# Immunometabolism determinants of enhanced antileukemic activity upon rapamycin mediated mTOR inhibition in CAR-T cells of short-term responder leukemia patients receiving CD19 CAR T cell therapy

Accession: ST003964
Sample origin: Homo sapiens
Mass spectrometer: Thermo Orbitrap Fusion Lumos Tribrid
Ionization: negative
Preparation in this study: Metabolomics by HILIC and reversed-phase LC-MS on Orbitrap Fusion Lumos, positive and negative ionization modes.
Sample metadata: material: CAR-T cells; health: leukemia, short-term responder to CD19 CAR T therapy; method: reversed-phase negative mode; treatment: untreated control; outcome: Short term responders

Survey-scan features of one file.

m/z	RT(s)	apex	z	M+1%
233.861	88	1.3e5	-	-
104.954	88	1.1e5	-	-
280.104	88	8.1e4	-	-
574.060	88	1.2e5	-	-
236.888	88	9.2e4	-	-
369.006	88	8.0e4	-	-
332.031	88	7.9e4	-	-
190.905	88	7.8e4	-	-
587.031	89	1.9e5	-	-
482.103	89	9.3e4	-	-
244.898	89	7.4e4	-	-
231.864	89	4.3e5	-	-
252.973	89	2.4e5	-	-
190.973	89	2.3e5	-	-
187.874	89	1.6e5	-	-
212.955	89	1.4e5	-	-
192.970	89	8.5e4	-	-
299.851	89	8.1e4	-	-
259.876	89	7.3e4	-	-
115.004	90	2.0e5	-	-
188.908	90	1.8e5	-	-
221.903	90	1.5e5	-	-
274.955	90	1.3e5	-	-
257.879	90	1.1e5	-	-
189.871	90	1.0e5	-	-
191.020	90	7.7e4	-	-
272.932	90	7.1e4	-	-
309.880	91	8.1e4	-	-
277.770	91	1.5e5	-	-
279.768	91	1.5e5	-	-
275.089	91	1.4e5	-	-
136.895	91	1.0e5	-	-
342.825	91	7.6e4	-	-
161.850	92	3.5e5	-	-
163.847	92	3.3e5	-	-
203.844	92	2.7e5	-	-
211.831	92	1.4e5	-	-
165.844	92	1.1e5	-	-
218.817	92	1.1e5	-	-
102.957	92	9.5e4	-	-
220.814	92	8.6e4	-	-
164.957	92	6.3e5	-	-
241.794	92	2.1e5	-	-
219.863	92	1.6e5	-	-
580.047	92	1.0e5	-	-
213.873	92	1.0e5	-	-
153.869	93	7.2e5	-	-
155.866	93	4.7e5	-	-
628.057	93	3.3e5	1	23
186.866	93	1.6e5	-	-
154.869	93	7.9e4	-	-
378.975	93	7.3e4	-	-
156.866	93	7.0e4	-	-
114.934	94	3.7e5	-	-
100.934	94	3.2e5	-	-
310.987	94	2.7e5	-	-
260.023	94	2.3e5	-	-
132.924	94	2.2e5	-	-
170.871	94	1.6e5	-	-
251.995	94	1.4e5	-	-
284.026	94	1.2e5	-	-
137.899	94	1.1e5	-	-
164.927	94	1.1e5	-	-
172.868	94	1.0e5	-	-
272.053	94	8.7e4	-	-
370.943	94	7.2e4	-	-
389.004	94	7.1e4	-	-
270.028	94	7.1e4	-	-
136.892	95	7.3e5	-	-
248.987	95	6.1e5	-	-
115.921	95	4.7e5	-	-
348.168	95	4.3e5	1	13
250.984	95	4.2e5	-	-
288.958	95	3.9e5	-	-
137.036	95	3.6e5	-	-
278.060	95	3.0e5	-	-
141.913	95	2.8e5	-	-
270.052	95	2.8e5	-	-
135.895	95	2.7e5	-	-
207.044	95	2.6e5	-	-
259.016	95	2.6e5	-	-
394.174	95	2.1e5	-	-
338.140	95	1.9e5	-	-
400.140	95	1.9e5	-	-
268.031	95	1.7e5	-	-
341.148	95	1.6e5	-	-
253.991	95	1.6e5	-	-
351.176	95	1.4e5	-	-
315.050	95	1.2e5	-	-
132.900	95	1.1e5	-	-
215.026	95	1.1e5	-	-
416.156	95	1.1e5	-	-
368.946	95	1.0e5	-	-
406.127	95	1.0e5	-	-
343.144	95	1.0e5	-	-
458.098	95	1.0e5	-	-
261.013	95	9.8e4	-	-
225.055	95	9.4e4	-	-
103.920	95	9.2e4	-	-
249.995	95	9.0e4	-	-
